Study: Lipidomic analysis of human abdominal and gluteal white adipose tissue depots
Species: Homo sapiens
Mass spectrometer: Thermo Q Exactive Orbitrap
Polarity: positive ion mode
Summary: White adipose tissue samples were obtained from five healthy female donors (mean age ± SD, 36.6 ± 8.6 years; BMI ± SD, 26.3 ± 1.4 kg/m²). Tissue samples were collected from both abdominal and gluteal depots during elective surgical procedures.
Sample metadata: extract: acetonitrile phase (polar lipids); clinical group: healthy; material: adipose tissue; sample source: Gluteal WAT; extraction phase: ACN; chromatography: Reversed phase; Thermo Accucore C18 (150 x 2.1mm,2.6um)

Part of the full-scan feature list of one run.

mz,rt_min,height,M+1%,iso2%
507.1390,3.21,4.8e4,-,-
431.8589,3.21,4.4e4,-,-
395.7904,3.21,4.0e4,-,-
479.2627,3.21,3.6e4,-,-
363.3110,3.25,5.2e5,-,-
518.3229,3.25,3.6e5,-,-
463.1317,3.25,3.3e5,-,-
311.2562,3.25,2.6e5,-,-
384.3113,3.25,1.6e5,-,-
411.1726,3.25,1.3e5,-,-
334.3319,3.25,1.2e5,-,-
413.2674,3.25,8.2e4,-,-
491.3754,3.25,7.7e4,-,-
469.3625,3.25,6.0e4,-,-
311.9298,3.25,4.4e4,-,-
289.2741,3.30,4.2e5,18,-
375.3226,3.30,2.8e5,-,-
412.3064,3.30,2.2e5,-,-
392.2931,3.30,2.2e5,-,-
306.3006,3.30,1.6e5,-,-
352.2466,3.30,1.5e5,-,-
455.3466,3.30,8.2e4,-,-
601.9421,3.30,7.5e4,-,-
659.2882,3.30,6.5e4,-,-
368.2202,3.30,6.4e4,-,-
385.8736,3.30,6.3e4,-,-
447.9049,3.35,8.3e4,-,-
498.9023,3.35,7.5e4,-,-
429.2620,3.35,6.4e4,-,-
378.3583,3.39,3.6e5,-,-
454.2928,3.39,3.4e5,-,-
392.2655,3.39,3.0e5,-,-
804.6035,3.39,1.6e5,-,-
408.2859,3.39,1.2e5,-,-
786.5267,3.43,5.7e5,-,-
455.1818,3.48,5.5e5,-,-
770.5300,3.48,4.9e5,-,-
275.2583,3.48,4.7e5,-,-
785.5459,3.48,3.6e5,-,-
861.3530,3.48,3.0e5,-,-
421.3525,3.48,3.0e5,-,-
581.4007,3.48,2.6e5,-,-
466.4110,3.48,2.3e5,-,-
283.2637,3.48,2.3e5,-,-
760.5795,3.52,3.4e5,-,-
443.3354,3.52,2.7e5,-,-
583.4163,3.52,2.6e5,-,-
756.4880,3.52,2.6e5,-,-
472.3639,3.52,1.4e5,-,-
346.8808,3.52,9.8e4,-,-
379.3617,3.52,9.0e4,-,-
268.2123,3.52,8.9e4,-,-
602.4290,3.52,8.4e4,-,-
758.4954,3.57,5.4e5,-,-
637.3062,3.57,2.4e5,-,-
422.3849,3.57,2.0e5,-,-
717.5560,3.57,1.5e5,-,-
377.3268,3.61,5.5e5,-,-
682.3646,3.61,3.3e5,52,-
360.3114,3.61,3.1e5,-,-
306.8524,3.61,2.1e5,-,-
316.2126,3.61,9.6e4,-,-
439.8168,3.61,9.5e4,-,-
615.4879,3.61,8.9e4,-,-
429.2621,3.61,7.7e4,-,-
420.2776,3.61,5.7e4,-,-
514.8787,3.61,5.4e4,-,-
337.2355,3.66,3.7e5,-,-
373.9006,3.66,7.1e4,-,-
526.3157,3.70,1.8e5,-,-
442.2906,3.70,1.5e5,-,-
428.3383,3.70,1.1e5,-,-
334.3038,3.70,1.1e5,-,-
363.3107,3.70,6.7e4,-,-
463.3795,3.75,5.0e5,-,-
728.4504,3.75,3.2e5,46,-
439.3155,3.75,1.5e5,-,-
362.8666,3.75,1.3e5,-,-
311.2951,3.75,8.5e4,-,-
356.3894,3.75,6.7e4,-,-
417.8038,3.75,6.2e4,-,-
453.3261,3.75,6.1e4,-,-
425.3672,3.75,6.1e4,-,-
686.4974,3.75,5.6e4,-,-
350.8931,3.75,5.6e4,-,-
372.1669,3.75,4.5e4,-,-
471.4532,3.79,2.3e5,-,-
384.7730,3.79,1.6e5,-,-
385.1545,3.79,5.3e4,-,-
450.3221,3.79,5.1e4,-,-
458.3493,3.79,4.4e4,-,-
431.8590,3.79,4.2e4,-,-
368.8230,3.79,4.2e4,-,-
506.3618,3.83,4.9e5,27,-
746.5635,3.83,8.1e4,-,-
461.8301,3.83,7.9e4,-,-
280.8909,3.83,4.9e4,-,-
358.1512,3.83,4.7e4,-,-
252.2174,3.83,4.3e4,-,-
363.1724,3.83,4.2e4,-,-
